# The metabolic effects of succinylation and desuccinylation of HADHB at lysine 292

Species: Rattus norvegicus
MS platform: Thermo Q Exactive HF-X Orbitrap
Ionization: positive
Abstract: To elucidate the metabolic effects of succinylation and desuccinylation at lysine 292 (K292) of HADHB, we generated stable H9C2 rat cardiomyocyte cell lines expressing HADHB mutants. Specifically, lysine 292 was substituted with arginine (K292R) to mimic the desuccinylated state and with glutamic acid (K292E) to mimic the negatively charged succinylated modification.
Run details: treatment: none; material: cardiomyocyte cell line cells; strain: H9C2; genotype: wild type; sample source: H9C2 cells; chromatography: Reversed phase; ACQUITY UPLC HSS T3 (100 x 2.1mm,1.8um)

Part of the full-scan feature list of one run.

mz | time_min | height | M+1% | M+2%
158.9219 | 1.01 | 8.0e6 | - | -
131.0107 | 1.01 | 5.7e6 | - | -
342.8476 | 1.01 | 5.3e6 | - | -
404.8478 | 1.01 | 4.8e6 | - | -
284.8889 | 1.01 | 4.1e6 | - | -
322.8616 | 1.01 | 2.4e6 | - | -
100.9888 | 1.01 | 2.3e6 | - | -
344.8452 | 1.01 | 2.0e6 | - | -
336.8387 | 1.01 | 1.7e6 | - | -
358.8206 | 1.01 | 1.6e6 | - | -
462.8035 | 1.01 | 1.6e6 | - | -
440.8259 | 1.01 | 1.5e6 | - | -
204.0867 | 1.01 | 1.5e6 | - | -
436.7817 | 1.01 | 1.3e6 | - | -
300.8618 | 1.01 | 1.3e6 | - | -
98.0606 | 1.01 | 1.1e6 | - | -
498.7822 | 1.01 | 1.1e6 | - | -
356.7765 | 1.01 | 1.1e6 | - | -
420.8216 | 1.01 | 1.0e6 | - | -
76.0649 | 1.01 | 9.9e5 | - | -
380.8218 | 1.01 | 9.7e5 | - | -
334.7944 | 1.01 | 9.5e5 | - | -
496.7387 | 1.01 | 9.5e5 | - | -
560.7844 | 1.01 | 9.1e5 | - | -
198.0972 | 1.01 | 8.8e5 | - | -
320.8654 | 1.02 | 7.7e6 | - | -
75.0640 | 1.02 | 7.2e6 | - | -
113.0003 | 1.02 | 3.8e6 | - | -
122.0967 | 1.02 | 2.4e6 | - | -
129.1277 | 1.02 | 2.1e6 | - | -
378.8243 | 1.02 | 1.6e6 | - | -
438.7821 | 1.02 | 1.4e6 | - | -
434.7381 | 1.02 | 1.3e6 | - | -
402.8041 | 1.02 | 1.3e6 | - | -
123.0807 | 1.02 | 1.1e6 | - | -
378.7770 | 1.02 | 1.0e6 | - | -
151.0969 | 1.02 | 9.7e5 | - | -
229.1432 | 1.02 | 8.9e5 | - | -
436.7364 | 1.02 | 8.5e5 | - | -
518.7232 | 1.02 | 8.4e5 | - | -
460.7630 | 1.02 | 8.3e5 | - | -
419.3162 | 1.02 | 8.0e5 | - | -
136.0218 | 1.03 | 6.9e6 | - | -
143.1069 | 1.03 | 3.2e6 | - | -
130.0652 | 1.03 | 2.6e6 | - | -
164.1365 | 1.03 | 2.1e6 | - | -
593.1571 | 1.03 | 1.2e6 | 60 | -
121.1013 | 1.03 | 1.2e6 | - | -
205.0863 | 1.03 | 1.1e6 | - | -
354.7797 | 1.03 | 8.7e5 | - | -
332.7971 | 1.03 | 8.7e5 | - | -
114.8933 | 1.03 | 8.6e5 | - | -
494.7427 | 1.03 | 8.4e5 | - | -
472.6942 | 1.03 | 8.1e5 | - | -
226.0972 | 1.03 | 7.9e5 | - | -
94.0657 | 1.05 | 9.7e6 | - | -
183.0808 | 1.05 | 8.7e6 | - | -
125.0961 | 1.05 | 2.4e6 | - | -
235.1698 | 1.05 | 1.9e6 | - | -
123.1169 | 1.05 | 1.5e6 | - | -
126.0553 | 1.05 | 1.5e6 | - | -
167.1064 | 1.05 | 1.4e6 | - | -
135.0806 | 1.05 | 1.4e6 | - | -
429.0885 | 1.05 | 1.2e6 | - | -
161.0805 | 1.05 | 1.1e6 | - | -
178.0862 | 1.05 | 1.0e6 | - | -
125.0599 | 1.05 | 1.0e6 | - | -
364.8298 | 1.05 | 1.0e6 | - | -
215.1642 | 1.05 | 9.8e5 | - | -
299.0617 | 1.05 | 9.6e5 | - | -
127.0394 | 1.06 | 7.7e6 | - | -
139.1118 | 1.06 | 4.4e6 | - | -
88.0399 | 1.06 | 3.8e6 | - | -
137.1323 | 1.06 | 3.5e6 | - | -
81.0704 | 1.06 | 3.4e6 | - | -
117.1023 | 1.06 | 3.1e6 | - | -
99.0444 | 1.06 | 3.1e6 | - | -
141.0913 | 1.06 | 2.3e6 | - | -
110.0602 | 1.06 | 2.2e6 | - | -
171.1377 | 1.06 | 1.4e6 | - | -
135.1171 | 1.06 | 1.3e6 | - | -
145.1221 | 1.06 | 1.1e6 | - | -
217.1801 | 1.06 | 1.1e6 | - | -
251.0002 | 1.06 | 9.9e5 | - | -
185.1541 | 1.06 | 9.6e5 | - | -
75.0577 | 1.06 | 8.7e5 | - | -
165.0909 | 1.06 | 8.7e5 | - | -
154.8804 | 1.06 | 8.3e5 | - | -
195.1744 | 1.06 | 8.0e5 | - | -
99.0807 | 1.07 | 2.9e6 | - | -
128.0709 | 1.07 | 2.2e6 | - | -
129.1024 | 1.07 | 1.8e6 | - | -
192.1597 | 1.07 | 1.4e6 | - | -
111.0919 | 1.07 | 1.1e6 | - | -
149.0962 | 1.07 | 1.0e6 | - | -
100.0397 | 1.07 | 9.8e5 | - | -
214.0894 | 1.07 | 9.3e5 | - | -
116.1075 | 1.07 | 8.9e5 | - | -
130.0866 | 1.08 | 7.9e6 | - | -
445.1203 | 1.08 | 4.9e6 | 46 | 25
